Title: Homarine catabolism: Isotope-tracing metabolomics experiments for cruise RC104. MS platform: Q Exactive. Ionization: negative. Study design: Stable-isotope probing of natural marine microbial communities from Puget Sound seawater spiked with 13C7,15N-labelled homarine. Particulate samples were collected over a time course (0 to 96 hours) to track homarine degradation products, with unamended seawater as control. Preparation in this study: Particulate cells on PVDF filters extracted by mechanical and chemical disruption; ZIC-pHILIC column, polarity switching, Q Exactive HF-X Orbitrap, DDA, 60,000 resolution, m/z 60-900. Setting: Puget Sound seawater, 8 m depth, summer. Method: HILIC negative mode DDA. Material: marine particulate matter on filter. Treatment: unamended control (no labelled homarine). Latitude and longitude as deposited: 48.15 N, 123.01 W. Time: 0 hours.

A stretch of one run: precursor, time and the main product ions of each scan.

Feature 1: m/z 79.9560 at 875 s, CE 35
	79.956 ... 999

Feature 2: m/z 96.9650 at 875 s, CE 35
	79.956 ... 999

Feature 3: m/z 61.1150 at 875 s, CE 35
	60.992 ... 999

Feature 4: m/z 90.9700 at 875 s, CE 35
	50.002 ... 91
	55.953 ... 7
	59.966 ... 29
	61.943 ... 7
	64.018 ... 19
	65.013 ... 13
	74.990 ... 163
	75.961 ... 13
	90.970 ... 999

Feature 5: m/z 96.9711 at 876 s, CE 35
	79.956 ... 999

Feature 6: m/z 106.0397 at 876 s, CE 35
	59.995 ... 15
	64.018 ... 108
	65.013 ... 123
	77.892 ... 8
	79.029 ... 12
	94.006 ... 8
	106.040 ... 999

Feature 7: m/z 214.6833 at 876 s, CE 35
	64.969 ... 97
	65.957 ... 504
	66.965 ... 999
	92.049 ... 204
	93.053 ... 96
	138.038 ... 170
	142.996 ... 300
	144.000 ... 104
	144.008 ... 100
	146.097 ... 206
	147.100 ... 218
	148.112 ... 331
	149.115 ... 361
	158.007 ... 124

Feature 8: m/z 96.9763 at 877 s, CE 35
	79.956 ... 999

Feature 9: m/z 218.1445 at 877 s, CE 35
	96.959 ... 203
	97.958 ... 49
	98.955 ... 135
	98.963 ... 21
	136.939 ... 283
	137.940 ... 999
	138.936 ... 630

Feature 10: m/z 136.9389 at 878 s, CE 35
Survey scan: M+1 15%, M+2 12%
	136.939 ... 999

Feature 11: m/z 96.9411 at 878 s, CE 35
	79.956 ... 999

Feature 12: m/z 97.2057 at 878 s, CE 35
	79.956 ... 999

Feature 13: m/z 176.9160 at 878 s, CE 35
	96.959 ... 999
	176.916 ... 38

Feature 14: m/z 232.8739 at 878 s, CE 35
	96.959 ... 324
	152.917 ... 999
	170.927 ... 62
	232.874 ... 521

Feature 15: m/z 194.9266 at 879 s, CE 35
	96.959 ... 999

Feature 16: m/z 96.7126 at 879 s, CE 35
	79.956 ... 999

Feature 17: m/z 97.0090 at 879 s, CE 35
	79.956 ... 999

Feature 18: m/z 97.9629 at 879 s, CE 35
	80.955 ... 248
	81.952 ... 80
	97.963 ... 999

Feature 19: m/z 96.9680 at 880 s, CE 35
	79.956 ... 999

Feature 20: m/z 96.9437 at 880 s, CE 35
	79.956 ... 999

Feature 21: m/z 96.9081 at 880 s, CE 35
	79.956 ... 999

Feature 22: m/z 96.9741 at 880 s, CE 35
	79.956 ... 999

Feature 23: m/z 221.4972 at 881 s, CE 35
	58.789 ... 786
	59.798 ... 813
	63.359 ... 829
	75.085 ... 999
	85.413 ... 733
	86.516 ... 869
	117.810 ... 777
	140.932 ... 832
	168.350 ... 909
	187.542 ... 866
	196.579 ... 816

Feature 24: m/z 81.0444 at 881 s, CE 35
	52.940 ... 10
	64.018 ... 53
	65.013 ... 208
	78.958 ... 11
	81.045 ... 999

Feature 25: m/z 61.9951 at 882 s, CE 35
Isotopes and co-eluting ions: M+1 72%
	61.987 ... 999
	61.995 ... 302

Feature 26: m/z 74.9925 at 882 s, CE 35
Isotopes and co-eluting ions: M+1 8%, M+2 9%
	59.966 ... 8
	74.993 ... 999

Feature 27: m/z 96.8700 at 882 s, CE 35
	79.956 ... 999

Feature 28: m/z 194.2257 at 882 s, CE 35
	96.959 ... 999

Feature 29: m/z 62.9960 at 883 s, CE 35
	62.996 ... 999

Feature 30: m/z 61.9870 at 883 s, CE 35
	61.987 ... 999
	61.995 ... 311
